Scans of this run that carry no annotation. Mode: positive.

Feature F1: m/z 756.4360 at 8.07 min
# Tall (30-100%)
669.332, 613.269, 369.183
# Medium (10-30%)
557.207
# Short (0-10%)
313.120, 181.026, 283.109, 670.341, 614.278, 245.094

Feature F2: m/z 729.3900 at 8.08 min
# Tall (30-100%)
671.339, 615.276, 670.335, 614.273
# Medium (10-30%)
370.189, 369.180, 613.267
# Short (0-10%)
557.192, 558.206, 559.213, 371.187, 598.233, 281.265, 167.163

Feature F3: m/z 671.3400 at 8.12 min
# Tall (30-100%)
614.273, 370.186, 615.276, 369.183, 558.210, 671.339, 559.213, 371.189
# Medium (10-30%)
313.120, 181.026, 314.124, 557.208, 613.268, 283.110

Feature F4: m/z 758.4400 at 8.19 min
# Tall (30-100%)
671.339, 615.276, 614.272, 670.334, 370.186
# Medium (10-30%)
369.182, 559.212, 371.188, 558.209, 184.074, 613.270
# Short (0-10%)
557.197, 495.108, 283.111

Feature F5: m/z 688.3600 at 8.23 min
# Tall (30-100%)
184.073, 325.211
# Medium (10-30%)
133.087, 557.190, 601.267, 368.901, 448.516, 637.086
# Short (0-10%)
94.998

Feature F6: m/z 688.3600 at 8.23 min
# Tall (30-100%)
671.352
# Medium (10-30%)
670.384
# Short (0-10%)
397.349, 503.283, 653.499, 415.329, 603.331, 629.386, 483.371

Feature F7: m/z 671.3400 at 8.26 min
# Tall (30-100%)
370.186, 614.272, 615.276, 369.183, 558.210, 671.339, 559.213, 371.189
# Medium (10-30%)
181.026, 313.120, 314.124, 557.207, 613.267, 283.110

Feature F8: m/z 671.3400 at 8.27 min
# Tall (30-100%)
614.316, 615.208
# Medium (10-30%)
613.347
# Short (0-10%)
558.204, 370.156, 369.151, 559.191, 371.147

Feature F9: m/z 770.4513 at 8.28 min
# Tall (30-100%)
669.307
# Short (0-10%)
752.554, 761.637, 710.464, 670.294, 489.474, 688.537, 750.113, 711.421, 745.695, 369.944, 532.301, 671.300, 712.342

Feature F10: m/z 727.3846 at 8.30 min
# Tall (30-100%)
669.333, 613.269
# Medium (10-30%)
369.183, 557.211
# Short (0-10%)
727.377, 283.108, 373.782, 99.036, 445.871, 163.890, 553.357, 395.224, 110.924, 446.261

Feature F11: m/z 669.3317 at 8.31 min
# Tall (30-100%)
369.183, 613.270, 557.207, 669.332
# Medium (10-30%)
313.120, 181.026, 283.110
# Short (0-10%)
245.094, 501.144, 383.199, 189.031, 339.172, 353.188, 227.047

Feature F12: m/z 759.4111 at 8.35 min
# Tall (30-100%)
401.209
# Medium (10-30%)
245.094, 701.358, 241.063
# Short (0-10%)
189.031, 371.198, 301.157, 184.074

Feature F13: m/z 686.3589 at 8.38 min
# Tall (30-100%)
184.074
# Medium (10-30%)
255.232, 571.413, 133.087, 178.952, 329.223, 282.893, 123.003, 679.649, 296.825, 266.148, 318.690, 658.136

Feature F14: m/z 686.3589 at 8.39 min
# Tall (30-100%)
669.299
# Medium (10-30%)
668.356
# Short (0-10%)
628.434, 601.151, 431.077, 413.266, 401.213, 627.355, 459.194, 651.435, 605.212, 571.457, 498.332, 569.393

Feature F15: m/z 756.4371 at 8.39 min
# Tall (30-100%)
669.332, 613.270, 369.183
# Medium (10-30%)
557.206, 184.073
# Short (0-10%)
313.120, 133.086, 646.745, 283.110, 427.183, 353.188, 632.920, 227.048, 669.741

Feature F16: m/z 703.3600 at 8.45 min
# Tall (30-100%)
402.213, 401.209, 245.094, 403.215
# Medium (10-30%)
241.063, 246.098, 189.031, 242.066
# Short (0-10%)
190.035, 247.100, 243.068, 301.157, 302.160, 101.060

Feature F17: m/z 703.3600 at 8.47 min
# Tall (30-100%)
402.186, 401.323
# Medium (10-30%)
403.149
# Short (0-10%)
646.302, 245.090, 241.066, 189.011, 372.213, 371.244, 246.095

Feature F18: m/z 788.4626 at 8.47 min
# Tall (30-100%)
401.209
# Medium (10-30%)
245.094, 241.063, 701.359
# Short (0-10%)
402.213, 189.031, 371.198, 301.157

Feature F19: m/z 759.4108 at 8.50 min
# Tall (30-100%)
401.209
# Medium (10-30%)
245.094, 701.360, 241.063
# Short (0-10%)
371.198, 189.031, 301.156

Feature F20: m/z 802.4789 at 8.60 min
# Tall (30-100%)
102.128, 709.294
# Medium (10-30%)
739.305
# Short (0-10%)
283.264, 639.253, 401.209, 712.302

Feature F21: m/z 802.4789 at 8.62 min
# Tall (30-100%)
739.271, 701.271, 709.338, 740.272
# Medium (10-30%)
710.282, 785.616, 742.407, 283.289
# Short (0-10%)
701.942, 784.100, 743.328, 717.054, 644.622, 519.196

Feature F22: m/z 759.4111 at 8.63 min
# Tall (30-100%)
401.209
# Medium (10-30%)
245.094, 701.358, 241.062
# Short (0-10%)
371.198, 189.032

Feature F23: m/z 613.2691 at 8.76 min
# Tall (30-100%)
313.120, 557.207, 613.270, 369.183
# Medium (10-30%)
283.110
# Short (0-10%)
245.094, 501.144, 181.026, 227.047, 189.031, 297.125, 327.136, 257.058, 239.047

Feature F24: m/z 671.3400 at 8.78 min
# Tall (30-100%)
614.273, 370.187, 369.183, 615.276, 558.210, 671.338
# Medium (10-30%)
559.213, 371.189, 313.120, 181.026, 314.124, 557.208, 613.269
# Short (0-10%)
283.110

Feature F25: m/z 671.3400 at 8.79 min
# Tall (30-100%)
614.294, 615.151
# Medium (10-30%)
613.596
# Short (0-10%)
558.207, 370.180, 369.177, 559.183, 557.185

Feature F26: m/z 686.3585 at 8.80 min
# Tall (30-100%)
669.439
# Medium (10-30%)
668.463, 628.444
# Short (0-10%)
651.619, 571.568, 601.049, 583.610, 546.387, 413.198, 569.345, 556.309, 343.283, 650.340, 551.165

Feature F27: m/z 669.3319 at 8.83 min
# Tall (30-100%)
369.183, 613.270, 557.208, 669.332, 313.120
# Medium (10-30%)
181.026, 283.110
# Short (0-10%)
245.094, 501.145, 383.199, 227.047, 339.173, 189.032, 353.188

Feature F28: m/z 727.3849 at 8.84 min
# Tall (30-100%)
669.242
# Medium (10-30%)
671.342
# Short (0-10%)
645.086, 312.842, 453.162, 545.848, 642.144, 493.197, 397.175, 325.185, 491.425, 578.372, 707.275, 681.399

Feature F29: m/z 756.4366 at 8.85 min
# Tall (30-100%)
613.269, 669.332, 369.182, 557.206
# Medium (10-30%)
313.120
# Short (0-10%)
283.109, 181.027, 245.093, 184.073, 339.175

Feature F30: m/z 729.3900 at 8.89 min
# Tall (30-100%)
670.348
# Medium (10-30%)
671.406, 669.239, 614.338, 711.294
# Short (0-10%)
626.292, 644.223, 655.350, 714.884, 699.493, 694.262, 712.593, 657.081, 625.656

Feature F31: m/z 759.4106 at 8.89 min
# Tall (30-100%)
401.209, 227.068, 184.074, 575.350
# Medium (10-30%)
701.361, 245.094, 363.172, 127.016
# Short (0-10%)
419.236, 241.063, 691.313, 283.262, 197.057, 672.342

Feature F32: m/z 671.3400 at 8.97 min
# Tall (30-100%)
615.276, 370.186, 614.272, 671.334, 559.212, 369.182, 371.189, 558.210
# Medium (10-30%)
181.026, 314.123, 313.120
# Short (0-10%)
315.126, 557.206, 283.109

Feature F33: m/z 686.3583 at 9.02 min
# Tall (30-100%)
669.382
# Medium (10-30%)
668.422
# Short (0-10%)
459.258, 627.613, 299.199, 628.409, 651.360, 648.282, 343.261, 581.543, 265.131, 571.404, 601.198, 677.489

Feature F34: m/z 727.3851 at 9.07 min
# Tall (30-100%)
669.268
# Medium (10-30%)
525.260, 668.610
# Short (0-10%)
624.182, 546.265, 526.355, 709.487, 524.266, 527.386, 708.454, 675.575, 667.360, 721.249, 613.230

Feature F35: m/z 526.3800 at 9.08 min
# Tall (30-100%)
507.393, 508.348
# Medium (10-30%)
184.061
# Short (0-10%)
185.079, 506.594, 186.079

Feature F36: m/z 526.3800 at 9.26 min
# Tall (30-100%)
508.339, 507.372
# Medium (10-30%)
184.018
# Short (0-10%)
185.012, 186.045, 506.385

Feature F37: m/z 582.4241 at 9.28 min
# Tall (30-100%)
565.327, 524.260
# Medium (10-30%)
283.148, 564.407, 526.158, 441.756
# Short (0-10%)
326.100, 525.097, 325.166, 547.203, 495.280, 523.533, 353.115, 505.184

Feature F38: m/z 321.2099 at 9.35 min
# Tall (30-100%)
303.167
# Medium (10-30%)
304.190, 195.059, 302.244, 261.247, 177.158, 224.160, 285.306, 215.195, 275.162, 191.147, 262.991
# Short (0-10%)
150.924, 148.952

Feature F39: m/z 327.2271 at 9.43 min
# Tall (30-100%)
309.177, 133.003, 250.968, 267.067, 310.241
# Medium (10-30%)
253.177, 239.197, 177.098, 318.320, 268.915, 295.193, 283.212, 89.068, 195.000

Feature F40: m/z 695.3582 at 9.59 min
# Tall (30-100%)
677.373, 457.205, 637.397, 621.381, 635.483
# Medium (10-30%)
678.474, 659.501, 325.161, 636.462, 413.293, 613.466, 565.239, 676.665, 433.379

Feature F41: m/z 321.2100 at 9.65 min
# Tall (30-100%)
303.257, 321.210, 195.137
# Medium (10-30%)
123.015, 304.215, 278.896, 219.107, 285.170, 275.202, 217.140, 89.108, 151.173
# Short (0-10%)
247.131, 167.135

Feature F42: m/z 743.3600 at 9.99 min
# Tall (30-100%)
658.513, 725.606, 657.866, 685.223, 726.509, 659.198, 683.391, 459.373
# Medium (10-30%)
655.388, 640.260, 713.550, 311.247, 661.440, 708.373

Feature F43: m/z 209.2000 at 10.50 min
# Tall (30-100%)
191.004, 148.911, 166.943, 182.156
# Medium (10-30%)
139.080
# Short (0-10%)
123.141, 137.085, 153.050, 152.095, 163.085, 124.009, 176.990, 151.152, 103.102

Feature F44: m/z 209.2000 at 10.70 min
# Tall (30-100%)
191.162, 148.938, 181.954, 167.041
# Medium (10-30%)
139.051
# Short (0-10%)
151.126, 100.088, 177.017, 150.077, 135.016, 178.055, 121.007, 153.042, 133.106

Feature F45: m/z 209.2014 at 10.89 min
# Tall (30-100%)
191.064, 148.965, 166.882
# Medium (10-30%)
182.229, 59.046, 139.145
# Short (0-10%)
122.089, 179.173, 135.029, 153.053, 173.148, 125.163, 99.107, 121.044

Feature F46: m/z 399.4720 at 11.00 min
# Tall (30-100%)
299.149
# Medium (10-30%)
381.254, 199.063, 255.096, 311.282
# Short (0-10%)
310.306, 382.166, 300.326, 341.353, 353.348, 296.312, 267.151, 339.331, 129.013

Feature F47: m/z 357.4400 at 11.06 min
# Tall (30-100%)
339.193, 265.140, 296.292, 209.200, 310.325, 283.183, 137.094, 278.332
# Medium (10-30%)
197.155, 225.189, 269.094, 299.207, 340.268, 207.155

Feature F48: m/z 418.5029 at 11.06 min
# Tall (30-100%)
377.459, 376.456
# Short (0-10%)
357.437, 120.080, 317.740, 116.954

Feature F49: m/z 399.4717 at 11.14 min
# Tall (30-100%)
299.060, 358.359
# Medium (10-30%)
199.014, 381.220, 311.293, 255.168, 341.259
# Short (0-10%)
353.254, 296.272, 382.254, 376.239, 310.258, 267.092, 325.300

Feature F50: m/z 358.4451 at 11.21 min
# Tall (30-100%)
341.135, 340.196, 283.153, 300.249, 88.057
# Medium (10-30%)
298.034, 322.200, 349.669, 294.159, 197.829, 326.226, 342.045, 353.406, 229.233

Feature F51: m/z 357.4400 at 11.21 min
# Tall (30-100%)
357.439
# Medium (10-30%)
356.433
# Short (0-10%)
357.148, 356.182, 357.287, 357.368, 357.328, 357.348, 357.307

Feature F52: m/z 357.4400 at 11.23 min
# Tall (30-100%)
209.042, 283.170, 339.100, 297.251, 299.241, 265.234, 340.162, 136.967, 325.219, 293.215, 188.181
# Medium (10-30%)
196.970, 123.045, 201.176

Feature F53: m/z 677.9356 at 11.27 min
# Tall (30-100%)
358.433, 661.462
# Short (0-10%)
359.442, 376.323, 357.400, 617.521, 660.517, 659.523

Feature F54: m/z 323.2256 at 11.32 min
# Tall (30-100%)
305.189
# Medium (10-30%)
263.213, 168.138, 306.100, 249.142, 281.217, 277.344, 295.334
# Short (0-10%)
223.232, 291.190, 123.038, 287.315, 172.937, 195.071

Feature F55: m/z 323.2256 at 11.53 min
# Tall (30-100%)
305.206
# Medium (10-30%)
287.274, 265.185, 223.214, 281.012, 209.260, 263.280, 306.183, 122.974, 168.187, 190.992, 262.214
# Short (0-10%)
237.294, 235.114

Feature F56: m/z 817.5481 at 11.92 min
# Tall (30-100%)
632.207, 576.186
# Medium (10-30%)
800.500, 688.339
# Short (0-10%)
219.150, 732.240, 687.411, 538.280

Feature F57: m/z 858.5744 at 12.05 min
# Tall (30-100%)
773.441, 840.344
# Medium (10-30%)
799.399, 813.803, 339.373, 776.372, 822.538, 796.489, 685.371, 506.318, 816.262, 841.266, 795.622, 516.427

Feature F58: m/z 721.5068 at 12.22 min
# Tall (30-100%)
184.073
# Medium (10-30%)
575.134, 202.979, 654.706, 141.005, 289.250, 679.813, 318.742, 421.164, 197.076
# Short (0-10%)
95.896, 191.934, 178.782

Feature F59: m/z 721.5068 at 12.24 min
# Tall (30-100%)
703.436, 661.247, 663.350, 689.344
# Medium (10-30%)
704.471, 637.234, 662.666, 618.294, 705.502, 639.298, 658.110, 621.015, 627.705, 505.165

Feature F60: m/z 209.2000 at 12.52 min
# Tall (30-100%)
191.137, 149.029, 167.094
# Medium (10-30%)
100.063, 152.113, 139.118, 189.913
# Short (0-10%)
151.108, 177.043, 163.173, 125.089, 168.009, 120.944, 110.083

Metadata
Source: Homo sapiens
Instrument: LTQ Velos ETD
Material: blood plasma
Method: LC-MS/MS lipidomics positive mode
Clinical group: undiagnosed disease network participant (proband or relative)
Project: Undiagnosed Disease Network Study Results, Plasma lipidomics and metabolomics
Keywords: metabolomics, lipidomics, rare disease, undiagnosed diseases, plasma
